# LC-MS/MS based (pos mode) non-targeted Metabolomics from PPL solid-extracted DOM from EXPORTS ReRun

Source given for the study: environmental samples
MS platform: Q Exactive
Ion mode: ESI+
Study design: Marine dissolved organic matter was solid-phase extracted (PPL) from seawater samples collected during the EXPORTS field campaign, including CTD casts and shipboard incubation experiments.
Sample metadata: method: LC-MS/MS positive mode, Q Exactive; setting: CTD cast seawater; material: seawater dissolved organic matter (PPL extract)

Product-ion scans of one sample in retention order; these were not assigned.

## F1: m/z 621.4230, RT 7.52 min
m/z: 74.0971,147.1858,183.1624,185.1593,217.1957
rel. int.: 1.000,0.099,0.509,0.126,0.044

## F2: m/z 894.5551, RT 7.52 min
m/z: 74.0971,147.1857,183.1623,185.1594,218.0275,218.0543,292.2280,294.2260,303.3270,401.2947,403.2915,405.2878
rel. int.: 0.797,0.196,1.000,0.312,0.040,0.082,0.068,0.064,0.025,0.156,0.248,0.043

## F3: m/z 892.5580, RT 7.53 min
m/z: 74.0970,92.8733,96.0031,114.0928,147.1859,183.1623,184.0918,185.1594,185.9967,223.7825,225.7994,292.2273,322.2820,401.2948,403.2896,485.4515,495.4624
rel. int.: 0.874,0.025,0.025,0.027,0.146,1.000,0.025,0.160,0.033,0.051,0.027,0.069,0.025,0.199,0.107,0.024,0.027

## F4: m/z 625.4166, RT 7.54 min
m/z: 57.0706,74.0971,75.1003,147.1855,183.1625,185.1597,220.0197,220.0449
rel. int.: 0.020,1.000,0.028,0.080,0.244,0.341,0.039,0.044

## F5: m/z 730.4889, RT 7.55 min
m/z: 74.0971,147.1856,183.1623,185.1594,292.2285,294.2242,401.2953,403.2904
rel. int.: 1.000,0.139,0.935,0.189,0.053,0.027,0.027,0.032

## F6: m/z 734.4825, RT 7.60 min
m/z: 74.0971,147.1856,183.1624,184.1658,185.1595,294.2242,405.2875
rel. int.: 1.000,0.128,0.505,0.039,0.475,0.039,0.024

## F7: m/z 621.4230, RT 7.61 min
m/z: 74.0971,147.1857,183.1623,185.1593,218.0623
rel. int.: 1.000,0.104,0.539,0.136,0.022

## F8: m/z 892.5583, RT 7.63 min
m/z: 74.0970,147.1861,183.1623,185.1592,292.2265,294.2246,401.2935,403.2914,583.6678,696.8612,745.9260
rel. int.: 0.653,0.123,1.000,0.139,0.088,0.034,0.277,0.154,0.024,0.021,0.029

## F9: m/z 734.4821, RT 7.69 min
m/z: 59.0498,74.0971,75.1003,147.1857,183.1624,184.1660,185.1594,223.2170,294.2250,405.2860
rel. int.: 0.020,1.000,0.034,0.118,0.423,0.026,0.423,0.032,0.025,0.021

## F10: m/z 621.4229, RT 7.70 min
m/z: 74.0970,147.1855,183.1622,185.1591,217.2006
rel. int.: 1.000,0.093,0.510,0.149,0.057

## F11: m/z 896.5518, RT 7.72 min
m/z: 74.0971,111.9131,147.1859,183.1624,185.1595,294.2255,303.3132,314.2563,344.6925,401.2938,403.2906,405.2867
rel. int.: 1.000,0.051,0.137,0.841,0.510,0.091,0.075,0.052,0.052,0.123,0.274,0.120

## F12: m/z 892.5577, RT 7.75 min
m/z: 74.0971,140.8278,147.1857,183.1623,185.1592,217.9218,217.9488,292.2274,303.3167,339.2747,401.2943,403.2928
rel. int.: 0.732,0.025,0.110,1.000,0.123,0.079,0.067,0.084,0.032,0.022,0.234,0.119

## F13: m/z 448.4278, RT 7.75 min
m/z: 57.0706,58.0658,62.0608,72.8813,74.0970,133.1115,171.1171,185.2294,218.1135,230.2479,303.3378,322.1400,342.1426,405.7887
rel. int.: 0.098,0.258,0.048,0.047,1.000,0.046,0.045,0.037,0.300,0.997,0.066,0.041,0.049,0.042

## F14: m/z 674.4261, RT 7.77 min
m/z: 53.9335,57.0706,74.0971,147.1859,183.1623,185.1594,220.2117,303.3366,403.2902,464.3696
rel. int.: 0.038,0.056,1.000,0.119,0.647,0.133,0.175,0.052,0.041,0.047

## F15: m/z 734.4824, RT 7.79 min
m/z: 74.0971,75.1004,147.1858,183.1623,184.1664,185.1595,223.2175,294.2253
rel. int.: 1.000,0.034,0.113,0.482,0.032,0.437,0.023,0.030

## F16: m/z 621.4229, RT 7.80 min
m/z: 74.0971,147.1857,183.1624,185.1595,218.1785
rel. int.: 1.000,0.104,0.525,0.122,0.033

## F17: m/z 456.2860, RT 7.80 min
m/z: 57.0707,74.0970,181.0648,238.1223,266.1177
rel. int.: 0.033,0.360,1.000,0.264,0.284

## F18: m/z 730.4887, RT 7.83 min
m/z: 74.0970,147.1857,183.1623,185.1593,292.2282,294.2255,401.2949,403.2912
rel. int.: 1.000,0.145,0.870,0.181,0.045,0.027,0.027,0.025

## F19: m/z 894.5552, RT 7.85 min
m/z: 74.0970,147.1856,183.1624,184.1653,185.1594,217.1891,217.2154,292.2272,294.2253,303.3270,401.2932,403.2918,405.2864
rel. int.: 0.721,0.153,1.000,0.029,0.307,0.096,0.068,0.080,0.067,0.038,0.152,0.224,0.030

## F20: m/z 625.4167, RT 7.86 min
m/z: 74.0971,75.1004,147.1857,183.1625,184.1658,185.1594,303.3181
rel. int.: 1.000,0.042,0.075,0.212,0.021,0.281,0.036

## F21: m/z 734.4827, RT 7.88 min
m/z: 74.0971,75.1002,147.1856,183.1624,184.1655,185.1594,292.2262,294.2246
rel. int.: 1.000,0.025,0.127,0.508,0.030,0.460,0.023,0.031

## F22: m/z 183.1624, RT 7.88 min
m/z: 56.9428,57.0705,72.9375,74.0971,113.9640,131.9744,141.9588,155.0856,155.9750,159.9689
rel. int.: 0.020,0.101,0.043,1.000,0.141,0.056,0.023,0.026,0.034,0.029

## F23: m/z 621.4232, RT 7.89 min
m/z: 57.0707,74.0971,147.1856,183.1623,185.1594,216.9820,217.0087
rel. int.: 0.023,1.000,0.083,0.517,0.128,0.022,0.024

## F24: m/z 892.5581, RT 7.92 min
m/z: 74.0970,147.1854,171.8220,183.1623,185.1589,291.7064,292.2270,294.2236,303.3217,401.2935,403.2931
rel. int.: 0.723,0.137,0.020,1.000,0.142,0.021,0.089,0.022,0.036,0.225,0.128

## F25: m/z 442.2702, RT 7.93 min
m/z: 57.0706,74.0970,114.0914,181.0647,267.1015,352.1528
rel. int.: 0.118,1.000,0.032,0.557,0.221,0.042

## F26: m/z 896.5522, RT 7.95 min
m/z: 74.0971,82.0540,147.1858,183.1624,184.1663,185.1593,219.1613,292.2302,294.2245,401.2935,403.2922,405.2870
rel. int.: 0.961,0.035,0.209,1.000,0.059,0.605,0.190,0.058,0.063,0.103,0.274,0.153

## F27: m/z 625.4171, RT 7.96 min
m/z: 57.0705,74.0970,75.1002,147.1854,183.1622,184.1657,185.1595
rel. int.: 0.035,1.000,0.037,0.078,0.219,0.022,0.326

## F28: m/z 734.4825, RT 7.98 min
m/z: 57.0706,74.0971,75.1003,147.1857,183.1624,184.1657,185.1594,217.2246,294.2255,303.3249
rel. int.: 0.022,1.000,0.023,0.132,0.535,0.028,0.486,0.106,0.044,0.027

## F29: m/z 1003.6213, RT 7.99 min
m/z: 74.0971,147.1854,183.1624,185.1598,214.0374,291.7428,292.2282,294.2247,401.2943,403.2909,512.1701,632.7799,718.0099
rel. int.: 0.533,0.111,1.000,0.301,0.055,0.057,0.093,0.057,0.343,0.357,0.051,0.055,0.062

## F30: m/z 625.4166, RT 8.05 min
m/z: 74.0970,75.1004,100.9176,147.1855,182.9342,183.1626,185.1592,218.8618,218.8877,241.2358,303.3271
rel. int.: 1.000,0.053,0.021,0.090,0.021,0.256,0.300,0.049,0.088,0.022,0.030

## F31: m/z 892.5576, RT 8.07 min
m/z: 74.0971,147.1859,183.1623,185.1598,218.8838,292.2286,294.2242,303.3264,401.2929,403.2898
rel. int.: 0.691,0.138,1.000,0.160,0.066,0.086,0.031,0.027,0.248,0.134

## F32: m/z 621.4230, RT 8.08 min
m/z: 74.0970,147.1857,183.1623,185.1593,621.4155
rel. int.: 1.000,0.098,0.537,0.133,0.039

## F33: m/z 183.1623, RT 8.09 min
m/z: 56.9429,57.0706,72.9377,74.0971,81.0703,85.0653,90.9483,109.1014,113.9641,131.9743,155.0856,155.9751,159.9451,159.9694
rel. int.: 0.027,0.130,0.041,1.000,0.020,0.041,0.026,0.026,0.136,0.054,0.031,0.035,0.022,0.036

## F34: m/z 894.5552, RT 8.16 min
m/z: 74.0970,147.1857,183.1623,184.1657,185.1593,217.8974,217.9242,292.2284,294.2250,303.3306,401.2946,403.2908,405.2862
rel. int.: 0.771,0.127,1.000,0.027,0.326,0.043,0.088,0.076,0.049,0.027,0.140,0.214,0.036

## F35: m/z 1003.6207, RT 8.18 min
m/z: 74.0970,147.1860,183.1622,185.1595,219.7640,401.2943,403.2922,413.4529,457.0838
rel. int.: 0.543,0.146,1.000,0.216,0.223,0.267,0.347,0.055,0.050

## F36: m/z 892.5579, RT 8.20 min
m/z: 74.0971,147.1857,183.1623,185.1597,217.7909,217.8172,292.2266,294.2245,303.3219,401.2949,403.2905,571.7583,674.0946,832.1256
rel. int.: 0.840,0.187,1.000,0.155,0.063,0.083,0.080,0.029,0.030,0.224,0.126,0.020,0.023,0.022

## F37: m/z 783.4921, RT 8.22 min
m/z: 74.0971,147.1852,170.9716,183.1624,185.1598,191.1030,212.8811,217.8106,292.2293,401.2933,403.2892,630.1430,644.1993,677.9495,756.4607
rel. int.: 0.905,0.145,0.059,1.000,0.182,0.050,0.059,0.342,0.086,0.120,0.112,0.054,0.061,0.075,0.064

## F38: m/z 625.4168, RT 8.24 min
m/z: 74.0970,75.1003,114.0910,147.1851,183.1625,184.1664,185.1593,303.3337,510.0183
rel. int.: 1.000,0.045,0.023,0.082,0.220,0.028,0.322,0.025,0.020

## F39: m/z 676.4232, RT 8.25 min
m/z: 57.0706,74.0971,75.0827,129.8660,147.1852,183.1626,185.1592,303.3296,306.0890,380.3935
rel. int.: 0.067,1.000,0.037,0.035,0.083,0.462,0.260,0.089,0.044,0.042

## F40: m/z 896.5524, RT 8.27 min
m/z: 74.0970,135.9005,147.1855,183.1623,184.1645,185.1597,225.8816,292.2267,294.2251,401.2921,403.2915,405.2876
rel. int.: 1.000,0.047,0.221,0.960,0.064,0.588,0.037,0.046,0.090,0.080,0.351,0.165

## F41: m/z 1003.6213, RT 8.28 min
m/z: 74.0971,136.9464,147.1856,183.1624,185.1591,292.2268,294.2266,401.2928,403.2907,599.6069
rel. int.: 0.545,0.060,0.135,1.000,0.283,0.070,0.044,0.219,0.269,0.046

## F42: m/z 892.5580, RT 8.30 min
m/z: 74.0970,75.9434,147.1858,183.1624,185.1591,254.9873,292.2269,294.2242,303.3300,401.2935,403.2923,540.2507
rel. int.: 0.658,0.021,0.126,1.000,0.152,0.021,0.076,0.035,0.025,0.228,0.100,0.022

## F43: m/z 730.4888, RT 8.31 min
m/z: 74.0971,147.1858,183.1623,185.1593,292.2282,294.2256,401.2949,403.2906
rel. int.: 1.000,0.145,0.905,0.172,0.049,0.032,0.028,0.021

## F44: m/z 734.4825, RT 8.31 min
m/z: 74.0970,75.1002,147.1858,183.1624,184.1654,185.1593,294.2249,303.3428
rel. int.: 1.000,0.028,0.119,0.526,0.023,0.482,0.046,0.021

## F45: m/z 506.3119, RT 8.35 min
m/z: 57.0707,71.9285,74.0971,82.0964,122.9174,193.1636,223.8932,282.1143,303.3489,365.8055,387.4207,465.6710,470.3525
rel. int.: 0.103,0.037,1.000,0.040,0.050,0.042,0.040,0.047,0.052,0.041,0.046,0.041,0.043

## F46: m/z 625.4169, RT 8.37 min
m/z: 64.9525,74.0971,75.1002,94.8578,147.1857,183.1624,185.1595,219.7471,219.7734
rel. int.: 0.020,1.000,0.052,0.021,0.097,0.258,0.344,0.034,0.079

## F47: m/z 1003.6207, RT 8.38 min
m/z: 74.0970,133.8448,147.1854,183.1624,184.1656,185.1588,218.9245,218.9505,292.2283,333.0163,401.2928,403.2919,405.2850,466.4398,518.2714,578.8755,690.5246
rel. int.: 0.632,0.047,0.136,1.000,0.056,0.345,0.097,0.169,0.117,0.047,0.261,0.299,0.076,0.050,0.048,0.053,0.048

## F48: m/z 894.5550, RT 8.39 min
m/z: 74.0971,147.1857,183.1624,185.1595,221.7831,264.2728,287.7664,292.2286,294.2250,401.2950,403.2910,405.2882,513.1297,594.5837,659.9235
rel. int.: 0.704,0.170,1.000,0.280,0.078,0.021,0.026,0.083,0.060,0.182,0.299,0.036,0.023,0.025,0.024

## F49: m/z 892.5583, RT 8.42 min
m/z: 74.0970,147.1858,183.1623,185.1596,292.2277,294.2249,401.2952,403.2917
rel. int.: 0.710,0.124,1.000,0.147,0.074,0.036,0.242,0.140

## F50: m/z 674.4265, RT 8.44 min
m/z: 74.0971,147.1857,183.1623,185.1593,217.9456,217.9708,303.3365,335.9889,353.8935
rel. int.: 1.000,0.098,0.784,0.144,0.246,0.074,0.049,0.039,0.039

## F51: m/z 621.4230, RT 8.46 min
m/z: 74.0970,147.1856,183.1623,185.1593,216.9368,621.4187
rel. int.: 1.000,0.092,0.511,0.124,0.044,0.045

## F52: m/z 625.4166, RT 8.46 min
m/z: 66.0679,74.0971,75.1003,147.1855,183.1623,185.1595,303.3290
rel. int.: 0.020,1.000,0.037,0.073,0.213,0.327,0.037

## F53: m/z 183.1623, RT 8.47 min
m/z: 57.0706,72.9377,74.0970,90.9484,95.0864,113.9640,131.9743,141.9588,155.0858,155.9754,159.9699,177.9576
rel. int.: 0.110,0.062,1.000,0.022,0.036,0.129,0.061,0.024,0.025,0.021,0.045,0.021

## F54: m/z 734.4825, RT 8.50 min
m/z: 57.0705,74.0971,75.1003,147.1856,183.1624,184.1655,185.1594,219.0978,294.2259
rel. int.: 0.020,1.000,0.028,0.113,0.450,0.033,0.440,0.031,0.020

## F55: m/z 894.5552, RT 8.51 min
m/z: 74.0971,147.1859,183.1624,185.1594,292.2262,294.2252,401.2948,403.2914,405.2854
rel. int.: 0.783,0.134,1.000,0.324,0.056,0.050,0.118,0.203,0.034

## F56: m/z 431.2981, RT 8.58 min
m/z: 69.0341,74.0969,303.3328,431.2982
rel. int.: 0.023,0.111,0.103,1.000

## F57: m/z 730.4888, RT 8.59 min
m/z: 74.0971,147.1857,183.1624,185.1593,292.2276,294.2253,401.2958,403.2925
rel. int.: 1.000,0.148,0.931,0.173,0.052,0.025,0.029,0.023

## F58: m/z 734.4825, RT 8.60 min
m/z: 57.0707,74.0971,75.1004,147.1859,183.1623,184.1658,185.1593,294.2253,403.2914
rel. int.: 0.021,1.000,0.021,0.137,0.506,0.036,0.519,0.038,0.023

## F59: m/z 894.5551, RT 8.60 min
m/z: 74.0970,75.1006,147.1858,155.1880,183.1624,184.1653,185.1592,217.2768,292.2280,294.2249,303.3182,334.9213,401.2944,403.2911,405.2903
rel. int.: 0.805,0.024,0.178,0.021,1.000,0.027,0.359,0.088,0.080,0.048,0.033,0.022,0.153,0.237,0.053

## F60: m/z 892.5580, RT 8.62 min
m/z: 74.0970,147.1855,183.1623,185.1596,193.1359,292.2268,294.2248,303.3296,401.2929,403.2898
rel. int.: 0.802,0.124,1.000,0.136,0.023,0.091,0.023,0.052,0.230,0.107

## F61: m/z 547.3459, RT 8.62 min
m/z: 74.0970,217.9236,303.3185,487.3281,523.9383,547.3464
rel. int.: 0.208,0.167,0.042,0.035,0.026,1.000

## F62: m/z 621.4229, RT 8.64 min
m/z: 74.0970,147.1856,183.1623,185.1593,216.9524,621.4146
rel. int.: 1.000,0.095,0.538,0.143,0.033,0.024

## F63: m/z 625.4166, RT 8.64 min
m/z: 74.0970,75.1005,147.1858,183.1624,184.1653,185.1593,218.1222,218.1480,303.3441
rel. int.: 1.000,0.039,0.092,0.268,0.023,0.321,0.080,0.042,0.023
